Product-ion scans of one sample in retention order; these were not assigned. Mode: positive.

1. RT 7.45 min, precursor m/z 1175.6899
strong (>30%): 90.9767 158.9644 226.9517
medium (5-30%): 864.6003
weak (<5%): 157.8541 248.1150 284.9296 468.3828 478.1308 616.9503 682.3076

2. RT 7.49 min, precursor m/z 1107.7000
strong (>30%): 90.9767 158.9642 226.9517
medium (5-30%): 184.0245 226.0346
weak (<5%): 113.9612 202.9744 235.8487 267.7137 327.3204 422.2389 487.2720

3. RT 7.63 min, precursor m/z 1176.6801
strong (>30%): 90.9767 158.9643 226.9515
weak (<5%): 53.9117 156.0378 191.9724

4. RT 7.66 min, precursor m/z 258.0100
strong (>30%): 87.9771 104.0083
medium (5-30%): 80.9482 90.9768 105.0039 120.9872 147.0141 148.0095 190.0203
weak (<5%): 52.0120 59.0609 60.0435 62.9821 64.9779 122.9831 125.0319 155.9643 174.1026 191.0142 195.8106 199.0980 217.1445

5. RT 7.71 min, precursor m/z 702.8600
strong (>30%): 90.9767 158.9642 226.9517
medium (5-30%): 294.9384 362.9267
weak (<5%): 227.9550 363.9314 430.9139

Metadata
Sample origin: Rattus norvegicus
Acquired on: Q Exactive
Preparation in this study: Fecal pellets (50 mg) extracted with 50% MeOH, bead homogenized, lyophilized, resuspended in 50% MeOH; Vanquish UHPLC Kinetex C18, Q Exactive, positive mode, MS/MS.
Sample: material: feces
Data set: ONR RatStudy
